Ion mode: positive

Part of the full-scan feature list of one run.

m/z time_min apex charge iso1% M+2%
156.971 17.91 5.3e1 - - -
434.721 17.91 3.1e1 - - -
185.989 17.91 2.9e1 - - -
145.936 17.92 4.8e1 - - -
420.792 17.92 2.9e1 - - -
126.965 17.92 2.7e1 - - -
371.814 17.92 1.2e1 - - -
137.994 17.93 2.6e1 - - -
398.760 17.94 1.6e1 - - -
454.801 17.94 1.4e1 - - -
117.935 17.94 2.5e1 - - -
114.971 17.95 6.1e1 - - -
110.521 17.95 4.1e1 - - -
294.864 17.95 2.4e1 - - -
148.477 17.95 1.3e1 - - -
304.895 17.96 4.1e1 - - -
155.995 17.96 3.4e1 - - -
136.462 17.96 1.9e1 - - -
184.981 17.97 3.2e1 - - -
275.892 17.98 5.7e1 - - -
149.957 17.98 5.0e1 - - -
147.969 17.99 7.0e1 - - -
451.792 17.99 2.7e1 - - -
449.820 17.99 1.3e1 - - -
153.986 17.99 2.1e1 - - -
597.649 17.99 1.5e1 - - -
171.995 18.00 6.2e1 - - -
109.023 18.00 2.0e1 - - -
176.979 18.00 1.7e1 - - -
111.519 18.00 1.2e1 - - -
299.913 18.01 3.0e1 - - -
129.954 18.01 2.1e1 - - -
131.935 18.01 2.0e1 - - -
238.372 18.01 1.7e1 - - -
110.518 18.02 3.9e1 - - -
262.860 18.02 2.8e1 - - -
127.971 18.02 1.4e1 - - -
147.971 18.03 6.1e1 - - -
334.797 18.03 1.3e1 - - -
140.992 18.04 1.7e1 - - -
260.879 18.05 3.3e1 - - -
138.997 18.05 2.3e1 - - -
117.964 18.05 1.2e1 - - -
136.460 18.05 1.2e1 - - -
126.970 18.06 2.8e1 - - -
509.731 18.06 2.0e1 - - -
361.802 18.06 2.0e1 - - -
364.799 18.06 1.3e1 - - -
158.011 18.06 1.2e1 - - -
597.656 18.07 2.0e1 - - -
230.888 18.07 1.7e1 - - -
169.983 18.08 3.8e1 - - -
117.937 18.08 3.3e1 - - -
146.981 18.08 1.6e1 - - -
304.896 18.09 3.5e1 - - -
256.887 18.09 2.9e1 - - -
481.729 18.10 1.6e1 - - -
318.796 18.11 3.9e1 - - -
217.864 18.11 1.7e1 - - -
158.003 18.11 1.5e1 - - -
176.975 18.11 1.2e1 - - -
275.888 18.12 3.0e1 - - -
149.954 18.12 2.3e1 - - -
171.993 18.13 3.1e1 - - -
131.975 18.13 2.3e1 - - -
261.879 18.13 1.4e1 - - -
169.979 18.14 2.5e1 - - -
140.956 18.14 2.4e1 - - -
235.875 18.14 1.3e1 - - -
263.870 18.16 4.5e1 - - -
285.893 18.16 2.0e1 - - -
108.965 18.16 1.2e1 - - -
111.972 18.17 6.8e1 - - -
115.970 18.17 5.0e1 - - -
408.798 18.18 6.3e1 - - -
129.959 18.18 1.1e1 - - -
145.934 18.19 4.2e1 - - -
102.094 18.19 1.2e1 - - -
112.957 18.20 3.0e1 - - -
117.934 18.21 2.0e1 - - -
100.934 18.21 1.5e1 - - -
264.874 18.21 1.3e1 - - -
509.729 18.22 2.0e1 - - -
481.719 18.22 1.4e1 - - -
218.871 18.23 1.4e1 - - -
241.887 18.24 2.2e1 - - -
276.898 18.25 1.9e1 - - -
140.960 18.27 1.9e1 - - -
102.090 18.27 1.5e1 - - -
117.934 18.27 2.5e1 - - -
171.996 18.27 1.1e1 - - -
262.861 18.31 1.8e1 - - -
185.988 18.31 1.1e1 - - -
247.864 18.31 1.1e1 - - -
145.930 18.32 3.5e1 - - -
160.975 18.32 1.5e1 - - -
139.969 18.33 5.4e1 - - -
111.024 18.35 2.2e1 - - -
262.855 18.35 1.2e1 - - -
118.943 18.37 3.3e1 - - -
287.891 18.37 2.9e1 - - -
244.874 18.38 1.6e1 - - -
100.932 18.38 1.2e1 - - -
408.789 18.39 2.5e1 - - -
139.967 18.43 4.5e1 - - -
111.969 18.43 2.8e1 - - -
287.887 18.43 1.8e1 - - -
140.997 18.43 1.3e1 - - -
154.994 18.43 2.1e1 - - -
262.863 18.45 1.9e1 - - -
453.790 18.45 1.5e1 - - -
131.973 18.45 1.4e1 - - -
107.952 18.45 1.4e1 - - -
146.940 18.46 1.6e1 - - -
128.953 18.49 5.1e1 - - -
112.962 18.49 1.8e1 - - -
142.962 18.52 4.1e1 - - -
263.874 18.52 3.1e1 - - -
287.895 18.53 1.8e1 - - -
408.794 18.54 2.2e1 - - -
363.790 18.54 1.7e1 - - -
193.928 18.55 1.3e1 - - -
258.884 18.56 3.7e1 - - -
135.945 18.56 2.7e1 - - -
146.943 18.58 2.3e1 - - -
154.970 18.59 1.6e1 - - -
128.955 18.60 5.3e1 - - -
107.951 18.60 1.8e1 - - -
112.958 18.60 1.5e1 - - -
114.968 18.62 2.2e1 - - -
241.886 18.62 1.3e1 - - -
142.964 18.63 3.7e1 - - -
143.961 18.64 3.6e1 - - -
145.933 18.65 3.9e1 - - -
186.959 18.65 3.7e1 - - -
111.968 18.65 1.3e1 - - -
135.947 18.65 3.6e1 - - -
258.890 18.65 3.5e1 - - -
146.942 18.65 3.2e1 - - -
155.005 18.66 1.5e1 - - -
130.967 18.68 4.1e1 - - -
246.867 18.71 3.3e1 - - -
159.972 18.71 2.8e1 - - -
235.875 18.71 1.3e1 - - -
130.969 18.76 3.4e1 - - -
102.090 18.76 1.4e1 - - -
115.966 18.77 1.1e1 - - -
184.982 18.77 1.1e1 - - -
117.937 18.78 5.1e1 - - -
139.967 18.78 2.7e1 - - -
130.966 18.79 4.4e1 - - -
145.931 18.79 4.3e1 - - -
142.967 18.79 2.7e1 - - -
195.914 18.79 1.2e1 - - -
246.868 18.80 2.4e1 - - -
107.954 18.80 2.2e1 - - -
186.955 18.82 2.6e1 - - -
155.006 18.86 1.3e1 - - -
143.962 18.87 4.4e1 - - -
186.960 18.87 2.8e1 - - -
142.962 18.89 2.3e1 - - -
146.941 18.92 3.1e1 - - -
128.955 18.92 3.8e1 - - -
128.952 18.94 3.7e1 - - -
102.093 18.96 1.4e1 - - -
107.950 19.01 2.3e1 - - -
146.939 19.01 2.2e1 - - -
145.931 19.03 5.0e1 - - -
159.971 19.03 1.8e1 - - -
182.973 19.03 1.2e1 - - -
158.962 19.04 6.5e1 - - -
186.959 19.04 2.4e1 - - -
145.935 19.07 4.7e1 - - -
102.091 19.08 1.6e1 - - -
143.962 19.11 3.8e1 - - -
159.967 19.11 1.8e1 - - -
142.966 19.13 2.1e1 - - -
246.868 19.13 1.2e1 - - -
163.943 19.14 2.2e1 - - -
117.937 19.14 5.7e1 - - -
246.861 19.14 1.4e1 - - -
159.957 19.16 1.3e1 - - -
130.970 19.23 3.0e1 - - -
107.952 19.23 2.5e1 - - -
107.948 19.25 2.0e1 - - -
258.889 19.25 1.6e1 - - -
102.093 19.26 1.7e1 - - -
146.941 19.27 2.7e1 - - -
128.951 19.28 3.6e1 - - -
145.931 19.31 4.4e1 - - -
107.954 19.31 2.1e1 - - -
142.965 19.33 2.2e1 - - -
258.889 19.36 1.4e1 - - -
143.958 19.36 2.4e1 - - -
142.958 19.38 1.4e1 - - -
154.998 19.38 1.3e1 - - -
186.955 19.42 2.1e1 - - -
